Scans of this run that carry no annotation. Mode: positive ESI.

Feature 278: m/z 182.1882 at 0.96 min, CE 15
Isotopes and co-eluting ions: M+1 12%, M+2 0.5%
m/z 77.0971 | height 3
m/z 83.0891 | height 14
m/z 84.0934 | height 2
m/z 100.1153 | height 14
m/z 101.8688 | height 3
m/z 106.0671 | height 3
m/z 110.0745 | height 3
m/z 146.0612 | height 2
m/z 167.1131 | height 2
m/z 182.1883 | height 100

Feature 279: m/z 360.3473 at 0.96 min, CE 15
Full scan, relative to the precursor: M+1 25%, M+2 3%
m/z 91.0574 | height 12
m/z 92.0598 | height 1
m/z 128.9551 | height 1
m/z 214.0139 | height 1
m/z 268.2902 | height 37
m/z 269.2906 | height 3
m/z 269.2984 | height 4
m/z 270.3018 | height 1
m/z 303.8030 | height 1
m/z 360.3471 | height 100

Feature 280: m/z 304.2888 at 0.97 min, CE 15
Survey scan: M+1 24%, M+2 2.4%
m/z 91.0570 | height 33
m/z 92.0597 | height 4
m/z 122.0744 | height 1
m/z 209.8557 | height 2
m/z 212.2328 | height 58
m/z 213.2337 | height 2
m/z 214.2410 | height 2
m/z 233.8742 | height 2
m/z 287.0239 | height 1
m/z 304.2889 | height 100

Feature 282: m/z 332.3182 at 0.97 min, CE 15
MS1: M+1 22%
m/z 91.0568 | height 16
m/z 92.0605 | height 2
m/z 240.2621 | height 40
m/z 241.2656 | height 8
m/z 242.2683 | height 1
m/z 332.3185 | height 100

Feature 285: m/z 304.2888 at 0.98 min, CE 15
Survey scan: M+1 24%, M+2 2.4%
m/z 91.0564 | height 24
m/z 156.9571 | height 3
m/z 182.0929 | height 2
m/z 212.2334 | height 54
m/z 213.2319 | height 4
m/z 213.2384 | height 7
m/z 214.2480 | height 1
m/z 250.9602 | height 3
m/z 266.9888 | height 2
m/z 304.2885 | height 100

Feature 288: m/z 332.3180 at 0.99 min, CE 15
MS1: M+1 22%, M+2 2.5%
m/z 91.0570 | height 15
m/z 92.0600 | height 1
m/z 240.2620 | height 41
m/z 241.2652 | height 8
m/z 332.3177 | height 100

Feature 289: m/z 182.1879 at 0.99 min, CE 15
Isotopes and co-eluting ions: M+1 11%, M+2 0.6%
m/z 81.9562 | height 3
m/z 83.0895 | height 15
m/z 84.0940 | height 2
m/z 98.9758 | height 2
m/z 100.1152 | height 15
m/z 101.1173 | height 5
m/z 111.0692 | height 3
m/z 144.9290 | height 3
m/z 165.0989 | height 2
m/z 182.1881 | height 100

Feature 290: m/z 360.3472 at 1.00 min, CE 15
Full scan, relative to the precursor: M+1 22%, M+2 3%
m/z 91.0566 | height 11
m/z 268.2915 | height 36
m/z 269.2945 | height 6
m/z 294.2446 | height 1
m/z 360.3470 | height 100

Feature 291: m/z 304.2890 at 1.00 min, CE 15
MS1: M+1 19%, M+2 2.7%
m/z 91.0567 | height 19
m/z 92.0609 | height 6
m/z 124.9355 | height 2
m/z 197.0790 | height 2
m/z 212.2320 | height 57
m/z 213.2359 | height 14
m/z 229.1957 | height 2
m/z 273.1761 | height 2
m/z 294.6982 | height 3
m/z 304.2892 | height 100

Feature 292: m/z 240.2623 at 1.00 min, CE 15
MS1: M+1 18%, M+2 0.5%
m/z 65.0440 | height 6
m/z 83.0884 | height 4
m/z 84.0843 | height 1
m/z 135.0679 | height 3
m/z 158.9827 | height 2
m/z 180.9548 | height 2
m/z 225.0330 | height 1
m/z 240.2615 | height 100

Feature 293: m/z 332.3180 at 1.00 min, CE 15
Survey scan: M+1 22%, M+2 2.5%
m/z 91.0568 | height 15
m/z 240.2623 | height 36
m/z 241.2660 | height 6
m/z 332.3175 | height 100

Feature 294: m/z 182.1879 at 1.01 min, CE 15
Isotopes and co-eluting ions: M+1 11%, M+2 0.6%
m/z 68.0533 | height 2
m/z 81.0736 | height 6
m/z 81.9999 | height 2
m/z 83.0880 | height 6
m/z 98.9632 | height 1
m/z 100.1148 | height 18
m/z 101.1181 | height 1
m/z 182.1882 | height 100

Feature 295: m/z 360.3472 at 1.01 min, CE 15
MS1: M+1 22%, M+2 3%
m/z 91.0563 | height 8
m/z 92.0607 | height 1
m/z 160.9010 | height 1
m/z 268.2911 | height 36
m/z 268.3118 | height 2
m/z 268.7077 | height 1
m/z 269.2957 | height 5
m/z 360.3475 | height 100

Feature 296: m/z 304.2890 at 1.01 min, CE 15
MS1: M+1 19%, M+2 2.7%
m/z 67.0572 | height 1
m/z 91.0563 | height 19
m/z 212.2337 | height 69
m/z 213.2348 | height 7
m/z 213.2398 | height 5
m/z 250.9636 | height 2
m/z 254.7469 | height 2
m/z 266.9943 | height 2
m/z 291.8538 | height 1
m/z 304.2885 | height 100

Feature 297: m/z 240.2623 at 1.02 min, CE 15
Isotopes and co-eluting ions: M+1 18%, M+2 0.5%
m/z 84.0854 | height 3
m/z 122.0985 | height 3
m/z 134.0139 | height 2
m/z 158.0930 | height 2
m/z 164.1441 | height 3
m/z 209.0049 | height 3
m/z 213.0274 | height 2
m/z 217.2037 | height 1
m/z 223.2099 | height 3
m/z 240.2623 | height 100

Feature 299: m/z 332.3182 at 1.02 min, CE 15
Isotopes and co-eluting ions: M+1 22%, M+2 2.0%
m/z 91.0568 | height 16
m/z 92.0607 | height 1
m/z 240.2621 | height 40
m/z 241.2659 | height 8
m/z 242.2676 | height 1
m/z 332.3182 | height 100

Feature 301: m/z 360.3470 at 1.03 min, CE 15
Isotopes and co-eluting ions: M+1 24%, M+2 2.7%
m/z 83.0744 | height 1
m/z 91.0572 | height 17
m/z 92.0605 | height 1
m/z 251.8775 | height 1
m/z 268.2909 | height 44
m/z 269.2961 | height 12
m/z 270.3007 | height 1
m/z 360.3467 | height 100

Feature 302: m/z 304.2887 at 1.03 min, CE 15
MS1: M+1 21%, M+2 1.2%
m/z 58.0697 | height 2
m/z 91.0570 | height 19
m/z 92.0598 | height 3
m/z 111.0620 | height 1
m/z 198.2188 | height 2
m/z 212.2335 | height 60
m/z 213.2345 | height 3
m/z 214.2402 | height 3
m/z 265.0142 | height 2
m/z 304.2887 | height 100

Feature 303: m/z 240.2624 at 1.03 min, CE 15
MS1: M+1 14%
m/z 64.9630 | height 3
m/z 98.0977 | height 4
m/z 98.9748 | height 6
m/z 116.9313 | height 3
m/z 139.1856 | height 8
m/z 152.0606 | height 3
m/z 158.8727 | height 4
m/z 162.0642 | height 3
m/z 226.1023 | height 4
m/z 240.2607 | height 100

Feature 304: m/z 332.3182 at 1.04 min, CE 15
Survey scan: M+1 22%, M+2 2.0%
m/z 91.0571 | height 13
m/z 240.2621 | height 41
m/z 241.2652 | height 8
m/z 332.3180 | height 100

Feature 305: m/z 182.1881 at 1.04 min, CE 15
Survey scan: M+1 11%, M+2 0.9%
m/z 56.0609 | height 4
m/z 83.0877 | height 16
m/z 94.0677 | height 4
m/z 98.9758 | height 3
m/z 100.1133 | height 9
m/z 103.9774 | height 3
m/z 182.1870 | height 100

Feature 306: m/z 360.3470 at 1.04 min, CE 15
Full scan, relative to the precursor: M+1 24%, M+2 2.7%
m/z 66.0465 | height 1
m/z 91.0563 | height 9
m/z 268.2915 | height 33
m/z 269.2959 | height 7
m/z 360.3468 | height 100

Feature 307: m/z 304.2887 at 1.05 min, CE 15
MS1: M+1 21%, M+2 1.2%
m/z 91.0573 | height 25
m/z 92.0586 | height 3
m/z 122.9815 | height 1
m/z 212.2335 | height 52
m/z 213.2366 | height 5
m/z 230.2418 | height 3
m/z 270.7917 | height 2
m/z 271.7054 | height 1
m/z 275.3248 | height 1
m/z 304.2881 | height 100

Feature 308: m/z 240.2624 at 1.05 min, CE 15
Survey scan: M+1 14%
m/z 109.1037 | height 2
m/z 116.9853 | height 2
m/z 133.0108 | height 2
m/z 141.9669 | height 2
m/z 158.9771 | height 2
m/z 171.0348 | height 3
m/z 184.0287 | height 2
m/z 196.1492 | height 2
m/z 225.0624 | height 2
m/z 240.2626 | height 100

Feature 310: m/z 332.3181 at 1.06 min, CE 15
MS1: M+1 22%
m/z 91.0568 | height 17
m/z 92.0607 | height 2
m/z 240.2620 | height 45
m/z 241.2657 | height 8
m/z 242.2701 | height 1
m/z 332.3180 | height 100

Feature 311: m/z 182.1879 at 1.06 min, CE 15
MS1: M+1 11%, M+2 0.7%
m/z 83.0884 | height 7
m/z 84.0924 | height 5
m/z 100.1136 | height 18
m/z 113.1175 | height 1
m/z 124.0269 | height 2
m/z 124.0771 | height 1
m/z 166.0273 | height 5
m/z 177.0623 | height 2
m/z 182.1874 | height 100

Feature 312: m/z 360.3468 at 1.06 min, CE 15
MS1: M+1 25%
m/z 91.0565 | height 11
m/z 230.9702 | height 1
m/z 268.2912 | height 43
m/z 269.2868 | height 1
m/z 269.2967 | height 6
m/z 360.3462 | height 100

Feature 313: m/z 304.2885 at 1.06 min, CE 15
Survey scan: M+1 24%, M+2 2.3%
m/z 58.0697 | height 2
m/z 91.0568 | height 41
m/z 98.0935 | height 3
m/z 162.8865 | height 2
m/z 212.2326 | height 50
m/z 213.2370 | height 15
m/z 250.9661 | height 2
m/z 266.9855 | height 3
m/z 275.1086 | height 3
m/z 304.2891 | height 100

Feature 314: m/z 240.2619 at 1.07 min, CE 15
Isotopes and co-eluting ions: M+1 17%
m/z 165.0019 | height 3
m/z 173.1316 | height 3
m/z 174.0984 | height 4
m/z 190.9972 | height 5
m/z 191.9950 | height 2
m/z 208.0286 | height 2
m/z 213.0334 | height 4
m/z 221.1637 | height 4
m/z 234.9668 | height 5
m/z 240.2634 | height 100

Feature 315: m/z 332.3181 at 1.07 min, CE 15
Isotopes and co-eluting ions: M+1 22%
m/z 91.0568 | height 17
m/z 240.2617 | height 39
m/z 241.2649 | height 7
m/z 332.3183 | height 100

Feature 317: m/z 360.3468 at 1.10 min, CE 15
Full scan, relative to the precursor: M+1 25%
m/z 91.0571 | height 12
m/z 238.7692 | height 1
m/z 241.2657 | height 1
m/z 268.2915 | height 31
m/z 269.2950 | height 6
m/z 360.3472 | height 100

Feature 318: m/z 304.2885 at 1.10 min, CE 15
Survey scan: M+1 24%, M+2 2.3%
m/z 91.0567 | height 28
m/z 99.1199 | height 2
m/z 212.2328 | height 48
m/z 213.2350 | height 14
m/z 222.9312 | height 3
m/z 228.0871 | height 2
m/z 228.8740 | height 2
m/z 266.9023 | height 1
m/z 266.9959 | height 2
m/z 304.2892 | height 100

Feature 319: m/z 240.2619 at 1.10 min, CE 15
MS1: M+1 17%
m/z 84.0831 | height 13
m/z 130.1231 | height 9
m/z 143.0748 | height 8
m/z 150.1213 | height 12
m/z 175.1879 | height 6
m/z 181.0857 | height 7
m/z 184.0333 | height 11
m/z 201.0597 | height 8
m/z 209.8500 | height 6
m/z 240.2601 | height 100

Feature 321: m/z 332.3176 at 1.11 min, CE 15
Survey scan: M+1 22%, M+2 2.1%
m/z 91.0569 | height 13
m/z 92.0594 | height 1
m/z 240.2620 | height 38
m/z 241.2654 | height 6
m/z 242.2690 | height 1
m/z 332.3180 | height 100

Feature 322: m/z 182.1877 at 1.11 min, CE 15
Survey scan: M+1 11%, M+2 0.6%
m/z 64.0572 | height 3
m/z 83.0886 | height 10
m/z 98.9794 | height 4
m/z 100.1125 | height 5
m/z 100.1155 | height 6
m/z 126.0615 | height 2
m/z 142.0383 | height 3
m/z 156.0773 | height 2
m/z 173.8338 | height 3
m/z 182.1884 | height 100

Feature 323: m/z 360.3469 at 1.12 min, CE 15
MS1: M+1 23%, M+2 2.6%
m/z 91.0568 | height 15
m/z 268.2906 | height 36
m/z 269.2950 | height 7
m/z 270.2981 | height 2
m/z 304.9255 | height 1
m/z 347.0417 | height 1
m/z 360.3470 | height 100

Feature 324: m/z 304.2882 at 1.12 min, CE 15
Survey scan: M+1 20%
m/z 65.0422 | height 2
m/z 91.0569 | height 26
m/z 92.0595 | height 4
m/z 129.1452 | height 2
m/z 180.9946 | height 2
m/z 186.0750 | height 4
m/z 212.2333 | height 52
m/z 213.2316 | height 3
m/z 213.2387 | height 9
m/z 304.2888 | height 100

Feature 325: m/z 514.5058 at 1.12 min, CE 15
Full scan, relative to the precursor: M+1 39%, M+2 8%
m/z 91.0560 | height 3
m/z 128.9548 | height 4
m/z 144.9275 | height 2
m/z 240.2614 | height 13
m/z 240.2667 | height 7
m/z 241.2680 | height 3
m/z 422.4511 | height 37
m/z 423.4551 | height 14
m/z 423.4640 | height 4
m/z 514.5043 | height 100

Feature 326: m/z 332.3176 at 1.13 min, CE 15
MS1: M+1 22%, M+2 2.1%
m/z 91.0568 | height 15
m/z 92.0594 | height 1
m/z 240.2618 | height 40
m/z 241.2656 | height 8
m/z 332.3181 | height 100

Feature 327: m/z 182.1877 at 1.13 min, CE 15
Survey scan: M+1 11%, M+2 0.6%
m/z 56.0589 | height 2
m/z 83.0879 | height 11
m/z 98.9773 | height 4
m/z 100.1146 | height 24
m/z 112.1114 | height 4
m/z 121.0787 | height 3
m/z 126.9983 | height 1
m/z 141.1027 | height 2
m/z 154.0641 | height 4
m/z 182.1879 | height 100

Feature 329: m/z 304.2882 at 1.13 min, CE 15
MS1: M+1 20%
m/z 91.0572 | height 39
m/z 151.1355 | height 2
m/z 176.0272 | height 2
m/z 212.2321 | height 49
m/z 212.2394 | height 11
m/z 212.2548 | height 3
m/z 213.2355 | height 9
m/z 213.2437 | height 2
m/z 229.0571 | height 2
m/z 304.2894 | height 100

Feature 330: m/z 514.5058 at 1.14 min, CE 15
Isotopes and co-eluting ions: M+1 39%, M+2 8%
m/z 58.0672 | height 3
m/z 91.0575 | height 4
m/z 144.9301 | height 3
m/z 240.2617 | height 19
m/z 241.2680 | height 2
m/z 345.1179 | height 3
m/z 422.4458 | height 16
m/z 422.4544 | height 38
m/z 423.4573 | height 14
m/z 514.5060 | height 100

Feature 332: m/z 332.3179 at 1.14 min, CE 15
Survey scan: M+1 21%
m/z 91.0569 | height 15
m/z 240.2624 | height 43
m/z 241.2646 | height 7
m/z 332.3178 | height 100

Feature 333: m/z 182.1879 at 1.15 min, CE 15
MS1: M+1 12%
m/z 68.0516 | height 3
m/z 76.9382 | height 2
m/z 83.0873 | height 7
m/z 98.0993 | height 3
m/z 98.9784 | height 1
m/z 100.1147 | height 22
m/z 103.9484 | height 3
m/z 133.1011 | height 1
m/z 167.1518 | height 3
m/z 182.1877 | height 100

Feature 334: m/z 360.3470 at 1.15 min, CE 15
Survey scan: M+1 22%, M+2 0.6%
m/z 91.0569 | height 11
m/z 268.2904 | height 41
m/z 269.2952 | height 7
m/z 270.2884 | height 1
m/z 344.3213 | height 1
m/z 360.3468 | height 100

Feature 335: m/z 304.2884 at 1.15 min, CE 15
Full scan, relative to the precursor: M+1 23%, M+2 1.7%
m/z 58.0688 | height 2
m/z 91.0572 | height 15
m/z 92.0614 | height 2
m/z 98.9678 | height 1
m/z 212.2322 | height 47
m/z 213.2281 | height 2
m/z 213.2371 | height 12
m/z 231.1216 | height 1
m/z 269.9185 | height 2
m/z 304.2888 | height 100

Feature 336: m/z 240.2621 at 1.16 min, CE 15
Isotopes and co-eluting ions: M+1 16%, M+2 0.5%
m/z 84.0823 | height 3
m/z 98.9758 | height 3
m/z 126.0420 | height 4
m/z 140.1439 | height 7
m/z 142.1562 | height 3
m/z 160.9538 | height 3
m/z 176.9833 | height 4
m/z 186.2033 | height 4
m/z 190.9995 | height 3
m/z 240.2623 | height 100

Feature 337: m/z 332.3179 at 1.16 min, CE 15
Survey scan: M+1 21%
m/z 91.0566 | height 14
m/z 240.2625 | height 39
m/z 241.2651 | height 7
m/z 332.3185 | height 100

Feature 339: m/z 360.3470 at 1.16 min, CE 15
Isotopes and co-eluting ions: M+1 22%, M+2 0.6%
m/z 91.0566 | height 11
m/z 268.2903 | height 41
m/z 269.2967 | height 5
m/z 270.2992 | height 1
m/z 360.3467 | height 100

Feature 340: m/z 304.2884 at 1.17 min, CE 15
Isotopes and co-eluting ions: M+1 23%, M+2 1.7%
m/z 91.0569 | height 52
m/z 92.0598 | height 3
m/z 205.8729 | height 2
m/z 206.9920 | height 2
m/z 212.2329 | height 68
m/z 213.2370 | height 8
m/z 246.8264 | height 2
m/z 260.0954 | height 3
m/z 290.1390 | height 2
m/z 304.2882 | height 100

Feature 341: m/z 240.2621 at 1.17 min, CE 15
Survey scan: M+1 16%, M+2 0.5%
m/z 58.0686 | height 9
m/z 95.0782 | height 11
m/z 142.0523 | height 2
m/z 155.0847 | height 2
m/z 158.9759 | height 2
m/z 220.9447 | height 3
m/z 240.2639 | height 100

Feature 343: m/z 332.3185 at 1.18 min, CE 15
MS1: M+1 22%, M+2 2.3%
m/z 91.0567 | height 17
m/z 92.0595 | height 1
m/z 240.2624 | height 40
m/z 241.2647 | height 7
m/z 332.3178 | height 100

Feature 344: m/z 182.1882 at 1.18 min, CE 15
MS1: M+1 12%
m/z 83.0888 | height 10
m/z 84.0923 | height 2
m/z 100.1140 | height 28
m/z 114.0914 | height 2
m/z 124.0121 | height 2
m/z 139.9660 | height 1
m/z 175.1662 | height 1
m/z 182.1883 | height 100

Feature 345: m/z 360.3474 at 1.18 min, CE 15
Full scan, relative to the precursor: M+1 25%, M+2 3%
m/z 91.0569 | height 14
m/z 92.0586 | height 1
m/z 160.9033 | height 1
m/z 268.2916 | height 34
m/z 269.2947 | height 6
m/z 281.0499 | height 1
m/z 294.1067 | height 1
m/z 300.2905 | height 1
m/z 324.1096 | height 1
m/z 360.3470 | height 100

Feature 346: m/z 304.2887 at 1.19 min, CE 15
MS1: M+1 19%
m/z 91.0567 | height 21
m/z 107.0634 | height 3
m/z 184.2046 | height 3
m/z 195.9443 | height 3
m/z 197.9063 | height 3
m/z 205.0469 | height 5
m/z 212.2323 | height 70
m/z 213.2397 | height 9
m/z 231.0088 | height 2
m/z 304.2887 | height 100

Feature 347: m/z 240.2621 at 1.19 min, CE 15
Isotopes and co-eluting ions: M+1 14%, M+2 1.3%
m/z 72.0849 | height 4
m/z 107.0861 | height 3
m/z 144.8731 | height 3
m/z 179.0829 | height 10
m/z 184.0266 | height 3
m/z 187.0832 | height 3
m/z 194.0329 | height 5
m/z 213.0303 | height 3
m/z 224.1577 | height 4
m/z 240.2623 | height 100

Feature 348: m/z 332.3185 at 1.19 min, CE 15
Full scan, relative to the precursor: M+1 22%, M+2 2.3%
m/z 91.0569 | height 14
m/z 92.0600 | height 1
m/z 240.2621 | height 37
m/z 241.2648 | height 7
m/z 332.3180 | height 100

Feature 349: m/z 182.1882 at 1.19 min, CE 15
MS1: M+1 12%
m/z 55.0581 | height 1
m/z 83.0883 | height 13
m/z 98.9779 | height 2
m/z 100.1170 | height 5
m/z 101.1181 | height 3
m/z 141.9555 | height 2
m/z 157.0762 | height 2
m/z 182.1882 | height 100

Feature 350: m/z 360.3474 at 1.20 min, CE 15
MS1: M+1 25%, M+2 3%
m/z 91.0563 | height 11
m/z 268.2911 | height 31
m/z 268.8163 | height 1
m/z 269.2939 | height 10
m/z 304.7903 | height 1
m/z 360.3472 | height 100

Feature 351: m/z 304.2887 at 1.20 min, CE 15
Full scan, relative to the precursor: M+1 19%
m/z 91.0566 | height 35
m/z 92.0604 | height 4
m/z 159.9991 | height 2
m/z 203.9967 | height 3
m/z 212.2324 | height 59
m/z 213.2393 | height 2
m/z 214.2441 | height 2
m/z 278.0896 | height 2
m/z 291.2372 | height 2
m/z 304.2880 | height 100

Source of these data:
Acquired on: Waters SYNAPT G2-S
